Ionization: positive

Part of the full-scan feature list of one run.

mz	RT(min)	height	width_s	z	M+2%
272.933	5.14	6.8e3	7	-	-
214.252	5.16	1.3e4	3	-	-
350.986	5.16	5.4e3	4	-	-
348.989	5.16	5.1e3	4	-	-
239.966	5.18	6.9e3	9	-	-
239.969	5.19	6.5e3	4	-	-
327.179	5.19	6.3e3	3	1	-
256.299	5.19	5.8e3	3	-	-
419.241	5.19	6.9e3	3	1	-
288.291	5.20	6.3e3	3	-	-
272.936	5.20	6.6e3	5	-	-
230.249	5.22	4.2e4	2	1	-
228.267	5.22	4.9e3	2	-	-
344.281	5.23	1.3e4	3	1	-
239.966	5.25	6.6e3	6	-	-
160.987	5.27	5.5e3	55	-	-
238.216	5.27	6.0e3	3	-	-
462.341	5.28	6.4e3	3	-	-
839.462	5.28	5.3e3	3	-	-
82.014	5.28	5.1e3	121	-	-
139.018	5.31	4.6e3	114	-	-
280.263	5.32	1.2e4	3	1	-
174.127	5.32	1.3e4	3	1	-
387.322	5.33	5.1e4	2	1	-
324.235	5.34	1.1e4	3	-	-
231.907	5.35	5.4e3	11	-	-
239.966	5.36	6.6e3	2	-	-
123.040	5.39	1.1e4	122	-	-
185.115	5.40	5.7e3	57	-	-
453.169	5.41	6.5e3	3	-	-
461.275	5.41	4.8e3	1	-	-
437.193	5.42	2.1e4	3	1	4
415.211	5.42	7.2e3	3	-	-
184.003	5.43	1.0e4	37	-	-
429.368	5.43	2.2e4	3	1	-
346.197	5.44	1.8e4	3	1	-
325.138	5.45	9.5e3	3	1	-
307.127	5.45	8.3e3	3	1	-
238.112	5.45	3.4e4	3	2	-
459.465	5.45	3.4e4	3	1	-
159.077	5.45	9.0e3	3	-	-
482.323	5.45	7.5e3	3	1	-
230.122	5.45	5.7e3	2	-	-
521.218	5.45	5.2e3	3	1	-
238.109	5.46	2.8e4	3	2	-
492.308	5.46	6.3e3	3	1	-
160.984	5.46	4.7e3	3	-	-
288.200	5.47	9.1e3	3	-	-
413.337	5.48	6.5e4	3	1	3
370.295	5.49	7.6e3	2	-	-
468.309	5.50	3.1e4	3	1	-
293.209	5.50	5.7e3	3	1	-
302.306	5.50	4.3e4	2	1	-
253.633	5.50	6.9e3	3	2	-
104.107	5.50	5.9e3	3	-	-
457.230	5.51	9.8e3	3	1	-
279.096	5.51	3.5e4	3	-	-
198.940	5.51	1.3e4	7	-	-
188.919	5.51	1.0e4	2	-	-
231.911	5.51	7.9e3	4	-	-
101.950	5.51	6.8e3	70	-	-
214.090	5.52	3.9e4	122	-	-
167.012	5.52	1.5e4	107	-	-
539.209	5.52	1.4e4	3	1	-
239.966	5.52	7.2e3	18	-	-
110.008	5.52	1.4e4	106	-	-
318.300	5.53	2.2e4	3	1	-
258.278	5.53	6.3e3	2	1	-
357.276	5.54	6.7e3	3	-	-
531.265	5.54	6.3e3	3	1	-
158.027	5.54	2.3e4	122	-	-
272.200	5.55	8.2e3	2	1	-
140.999	5.55	8.9e3	79	-	-
459.377	5.55	7.0e3	3	1	-
288.200	5.57	1.0e4	3	-	-
272.933	5.58	6.9e3	15	-	-
455.381	5.59	8.9e3	2	-	-
272.936	5.59	6.9e3	8	-	-
455.387	5.59	8.8e3	3	1	-
426.260	5.60	1.1e4	3	1	-
382.317	5.62	1.5e4	3	1	-
175.133	5.62	7.5e3	3	-	-
490.290	5.62	3.6e4	3	1	-
468.529	5.62	1.8e4	2	-	-
149.060	5.62	1.7e4	3	1	-
321.130	5.62	1.2e4	3	1	-
353.079	5.62	6.6e3	3	1	-
282.281	5.62	6.3e3	2	-	-
104.107	5.63	5.9e4	3	1	-
552.261	5.63	1.8e4	3	1	-
262.637	5.63	1.3e4	3	-	-
295.607	5.63	1.1e4	3	2	-
569.248	5.63	6.0e3	3	1	-
287.621	5.63	4.7e3	3	-	-
450.293	5.63	4.5e3	3	1	-
492.307	5.63	6.9e3	3	1	-
396.310	5.64	4.5e3	2	-	-
263.201	5.64	1.7e4	2	1	-
350.254	5.66	4.7e3	5	-	-
266.638	5.68	9.1e3	2	2	-
228.270	5.69	4.4e4	3	1	-
231.910	5.69	4.8e3	6	-	-
300.290	5.72	3.8e4	2	1	3
322.270	5.72	1.6e4	3	1	-
252.269	5.72	8.5e3	3	1	-
231.907	5.73	5.0e3	5	-	-
289.143	5.74	5.8e4	3	1	2
518.323	5.74	1.2e4	3	1	-
149.060	5.74	7.9e3	3	-	-
416.337	5.76	1.6e4	3	1	-
118.065	5.76	1.3e4	115	-	-
239.969	5.76	6.7e3	3	-	-
410.266	5.77	2.6e4	3	1	-
452.278	5.77	2.4e4	3	1	-
242.282	5.79	9.6e3	3	1	-
231.910	5.79	4.6e3	2	-	-
516.307	5.80	3.9e4	4	1	-
494.554	5.80	2.1e4	2	-	-
578.277	5.80	1.7e4	8	1	8
308.616	5.80	1.0e4	8	2	-
275.647	5.80	6.8e3	3	-	-
595.266	5.80	5.7e3	8	1	-
300.627	5.80	4.5e3	7	-	-
258.650	5.81	7.0e3	2	2	-
372.309	5.81	6.3e4	2	1	-
373.313	5.82	1.1e4	2	-	-
305.301	5.82	5.9e3	2	-	-
304.301	5.82	3.3e4	2	1	-
258.281	5.82	1.4e4	3	-	-
255.193	5.83	2.7e4	3	-	-
260.638	5.83	6.8e3	4	-	-
482.323	5.83	2.9e4	3	1	4
260.641	5.83	6.6e3	3	-	-
81.521	5.84	1.8e4	105	-	-
322.295	5.84	7.3e3	3	1	-
277.236	5.85	8.8e3	3	-	-
256.299	5.85	4.8e3	3	-	-
761.588	5.85	4.9e3	16	-	-
343.245	5.86	3.3e4	3	1	2
321.263	5.86	1.8e4	3	-	-
511.157	5.86	1.2e4	3	1	-
527.131	5.86	7.0e3	3	-	-
272.936	5.86	6.2e3	8	-	-
239.969	5.86	6.2e3	3	-	-
302.305	5.87	3.9e4	3	1	-
284.295	5.87	1.0e4	3	1	-
275.644	5.87	7.8e3	8	-	-
478.292	5.88	1.0e4	3	1	-
337.273	5.88	5.4e3	3	-	-
415.353	5.89	1.1e4	3	1	-
568.342	5.90	6.5e3	3	1	-
542.320	5.91	2.1e4	3	1	-
280.150	5.91	1.4e4	3	2	-
568.336	5.91	5.8e3	3	1	-
543.320	5.91	5.3e3	3	-	-
604.291	5.91	9.0e3	3	1	-
271.660	5.91	6.4e3	3	2	-
321.622	5.91	5.6e3	3	2	-
240.099	5.91	4.7e3	3	-	-
544.338	5.92	2.5e4	3	1	-
291.650	5.92	7.9e3	2	-	-
291.196	5.93	8.2e3	3	-	-
442.355	5.93	6.1e3	3	1	-
185.116	5.93	5.2e3	14	-	-
440.277	5.94	9.1e3	3	1	-
239.966	5.94	6.5e3	8	-	-
260.638	5.96	5.5e4	3	2	-
482.551	5.96	1.2e4	2	-	-
605.550	5.96	5.6e3	76	-	-
504.307	5.96	3.0e4	3	1	4
566.275	5.96	1.3e4	3	1	-
302.615	5.96	8.2e3	3	2	-
134.117	5.96	4.5e3	119	-	-
369.351	5.97	1.2e4	52	1	-
526.292	5.97	7.7e3	3	1	-
398.326	5.98	2.0e4	4	1	-
371.264	5.98	4.6e3	27	-	-
303.648	5.99	2.1e4	3	2	-
502.294	5.99	2.5e4	2	-	-
473.197	5.99	1.7e4	3	1	-
258.623	5.99	1.3e4	3	-	-
460.279	5.99	7.2e3	3	1	-
500.276	6.00	1.3e4	3	-	-
590.320	6.00	1.0e4	3	1	-
337.274	6.00	8.9e3	3	-	-
457.398	6.01	1.0e4	3	1	-
518.288	6.01	6.4e3	3	2	-
508.341	6.01	5.4e3	4	1	-
298.045	6.01	2.7e4	3	-	-
318.879	6.01	1.0e4	2	-	-
231.909	6.01	7.1e3	19	-	-
273.956	6.01	5.3e3	2	-	-
281.645	6.02	6.8e3	3	2	-
539.315	6.02	6.0e4	2	2	-
520.753	6.02	5.1e4	3	1	-
271.660	6.02	4.1e4	3	2	-
291.646	6.02	4.0e4	3	2	-
566.319	6.02	3.6e4	2	1	-
321.624	6.02	3.4e4	3	2	-
558.294	6.02	3.3e4	2	1	6
520.869	6.02	3.2e4	2	1	-
542.558	6.02	2.4e4	2	-	-
621.282	6.02	2.3e4	3	1	4
483.247	6.02	2.3e4	2	1	-
627.297	6.02	1.6e4	3	1	14
459.355	6.02	1.4e4	3	-	-
313.634	6.02	1.3e4	3	2	-
330.120	6.02	1.2e4	4	-	-
551.311	6.02	1.1e4	3	2	-
588.311	6.02	9.8e3	3	1	-
550.301	6.02	8.0e3	3	2	-
531.324	6.02	7.8e3	2	2	-
270.642	6.02	6.9e3	2	-	-
319.195	6.02	6.8e3	3	1	-
330.617	6.02	6.0e3	4	2	-
581.799	6.02	5.1e3	3	-	-
643.272	6.02	4.6e3	4	1	-
308.622	6.02	4.6e3	4	2	-
436.282	6.03	3.0e4	4	1	-
279.092	6.03	8.7e3	65	-	-
546.351	6.05	1.3e4	3	1	-
184.003	6.07	8.5e3	6	-	-
239.966	6.07	6.3e3	9	-	-
272.933	6.07	6.1e3	16	-	-
215.092	6.07	4.5e3	68	-	-
61.008	6.10	6.0e3	101	-	-
448.342	6.10	1.6e4	3	1	5
386.326	6.10	7.9e3	3	1	-
437.196	6.11	5.7e3	4	1	-
231.621	6.12	5.5e4	2	-	-
446.265	6.12	4.2e4	3	1	-
462.229	6.12	3.4e4	3	1	-
419.186	6.12	3.3e4	3	1	-
424.494	6.12	3.0e4	2	1	-
468.345	6.12	2.7e4	3	1	4
252.269	6.12	8.1e3	3	-	-
442.200	6.12	8.0e3	3	-	-
253.649	6.12	7.1e3	3	-	-
460.211	6.12	6.8e3	3	1	-
525.226	6.12	5.8e3	3	1	-
424.654	6.12	5.8e3	2	-	-
250.592	6.12	5.8e3	3	2	-
443.256	6.12	5.4e3	2	2	-
573.172	6.12	4.5e3	3	1	-
235.169	6.12	1.2e4	3	1	-
232.119	6.12	1.0e4	3	-	-
240.622	6.12	4.7e3	3	2	-
406.272	6.12	4.5e3	3	1	-
273.646	6.13	1.7e4	4	-	-
466.328	6.14	4.0e4	3	1	-
530.321	6.14	1.4e4	4	1	-
252.643	6.14	7.5e3	2	-	-
365.133	6.14	6.4e3	3	1	-
252.640	6.14	7.5e3	3	-	-
452.276	6.14	5.8e3	3	-	-
488.313	6.14	5.4e3	3	-	-
246.623	6.15	2.6e4	3	2	-
476.273	6.15	2.0e4	3	1	-
492.245	6.15	1.4e4	3	1	-
449.198	6.15	1.3e4	3	1	-
292.655	6.15	5.6e3	3	2	-
546.354	6.15	2.3e4	3	1	-
570.353	6.15	2.0e4	3	1	-
279.233	6.15	8.9e3	3	-	-
568.335	6.15	6.6e3	3	1	-
506.358	6.15	6.0e3	3	-	-
304.655	6.15	5.1e3	2	2	-
592.338	6.15	4.8e3	2	1	-
479.289	6.16	6.0e3	2	2	-
494.790	6.16	5.9e3	2	-	-
457.202	6.16	4.7e3	3	-	-
462.298	6.17	5.0e4	3	1	3
302.136	6.17	6.6e3	3	-	-
991.661	6.17	6.2e3	2	-	-
665.261	6.17	4.7e3	3	1	-
534.293	6.17	6.5e4	3	1	8
518.555	6.17	4.5e4	3	1	-
309.624	6.17	4.3e4	3	2	-
496.857	6.17	4.1e4	2	1	-
603.298	6.17	3.6e4	3	-	-
240.099	6.17	3.4e4	3	1	-
597.282	6.17	3.1e4	3	1	6
478.327	6.17	3.0e4	3	-	-
459.250	6.17	2.6e4	3	1	-
336.220	6.17	2.4e4	3	1	-
276.654	6.17	2.4e4	3	2	-
494.321	6.17	1.4e4	2	-	-
564.314	6.17	1.3e4	3	1	24
507.325	6.17	1.2e4	2	2	-
497.972	6.17	1.2e4	2	-	-
295.193	6.17	1.1e4	3	1	-
259.658	6.17	9.7e3	3	2	-
356.526	6.17	9.0e3	2	3	-
586.306	6.17	7.9e3	3	1	-
762.977	6.17	7.7e3	2	2	-
557.798	6.17	7.1e3	2	2	-
318.117	6.17	6.8e3	3	-	-
318.626	6.17	6.7e3	4	2	-
502.347	6.17	6.5e3	3	1	-
518.732	6.17	5.9e3	2	-	-
549.305	6.17	5.1e3	3	2	-
354.232	6.17	4.8e3	3	-	-
526.299	6.17	4.7e3	3	2	-
618.246	6.17	4.5e3	3	-	-
268.660	6.18	2.8e4	3	-	-
280.170	6.18	1.5e4	3	2	-
318.620	6.18	6.6e3	4	-	-
374.188	6.18	4.9e3	3	2	-
115.963	6.22	5.4e3	85	-	-
273.646	6.22	7.9e3	3	-	-
255.945	6.22	7.5e3	8	-	-
599.350	6.22	5.9e3	3	-	-
332.329	6.22	5.0e3	3	1	-
371.265	6.23	6.4e3	17	2	-
239.966	6.23	6.1e3	5	-	-
337.272	6.23	6.1e3	4	1	-
90.507	6.24	1.0e4	51	-	-
303.231	6.24	8.6e3	3	1	-
98.961	6.24	7.1e3	58	-	-
399.769	6.24	6.6e3	38	2	-
504.309	6.24	2.2e4	3	1	-
124.086	6.25	2.6e4	72	1	-
796.537	6.25	1.0e4	3	1	14
630.306	6.26	9.9e3	3	1	-
284.665	6.26	6.8e3	2	1	-
334.630	6.26	5.9e3	3	2	-
91.505	6.26	4.6e3	51	-	-
752.515	6.26	5.8e4	3	1	9
546.593	6.26	1.2e4	2	-	-
600.350	6.26	6.8e3	3	1	-
336.310	6.27	2.0e4	2	-	-
757.467	6.27	1.1e4	4	-	-
782.561	6.27	1.0e4	2	1	-
584.310	6.27	7.0e3	2	-	-
329.209	6.27	6.1e3	3	-	-
725.551	6.27	5.8e3	2	1	-
316.230	6.27	5.1e3	3	-	-
509.261	6.27	5.0e3	1	-	-
291.253	6.27	3.3e4	2	1	-
255.628	6.27	2.7e4	3	2	-
365.135	6.27	2.2e4	2	1	-
538.245	6.27	1.7e4	2	1	-
555.234	6.27	8.3e3	2	-	-
288.600	6.27	8.0e3	3	-	-
151.096	6.27	7.6e3	2	-	-
519.801	6.27	7.0e3	1	-	-
380.335	6.27	6.7e3	3	-	-
484.254	6.27	6.6e3	2	2	-
560.224	6.27	5.6e3	2	-	-
375.202	6.27	5.4e3	2	-	-
467.207	6.27	5.2e3	2	-	-
357.260	6.28	5.4e4	2	1	-
454.679	6.28	5.0e4	2	1	-
335.278	6.28	3.8e4	2	-	-
454.789	6.28	2.4e4	2	1	-
490.222	6.28	2.0e4	3	1	-
282.281	6.28	1.7e4	3	1	-
603.297	6.28	1.4e4	2	1	-
907.573	6.28	1.1e4	2	1	-
492.741	6.28	9.5e3	2	-	-
465.276	6.28	8.6e3	2	2	-
510.212	6.28	7.7e3	2	1	36
431.188	6.28	6.8e3	3	-	-
436.495	6.28	5.9e3	2	-	-
718.879	6.28	5.1e3	1	-	-
238.636	6.28	4.7e3	3	2	-
945.520	6.28	3.3e4	2	1	10
713.442	6.28	3.0e4	3	1	9
433.232	6.28	1.5e4	3	1	-
259.147	6.28	1.2e4	3	-	-
739.903	6.28	1.2e4	2	2	-
472.213	6.28	1.2e4	3	-	-
505.274	6.28	8.8e3	2	2	-
540.318	6.28	8.8e3	4	2	-
247.633	6.28	8.7e3	2	-	-
929.545	6.28	5.8e3	2	1	-
393.242	6.28	5.6e3	3	-	-
513.262	6.29	2.6e4	2	2	-
993.118	6.29	1.2e4	2	1	-
450.358	6.29	1.2e4	3	1	-
494.517	6.29	8.9e3	2	-	-
988.068	6.29	6.5e3	2	-	-
474.748	6.29	5.9e3	3	2	-
342.512	6.29	5.0e3	3	3	-
581.296	6.29	3.9e4	3	1	-
486.301	6.29	3.4e4	3	2	-
971.594	6.29	1.7e4	2	1	24
752.943	6.29	1.3e4	3	2	-
482.737	6.29	1.2e4	5	2	-
472.768	6.29	1.2e4	2	-	-
463.764	6.29	8.7e3	3	2	-
760.928	6.29	7.7e3	2	2	-
647.433	6.29	5.9e3	5	-	-
506.277	6.29	5.7e3	2	-	-
792.933	6.29	5.6e3	3	-	-
669.418	6.30	5.3e4	3	1	6
990.119	6.30	1.0e4	2	-	-
837.841	6.30	7.5e3	2	3	-
660.492	6.30	5.6e3	2	1	-
647.441	6.30	5.6e3	4	1	-
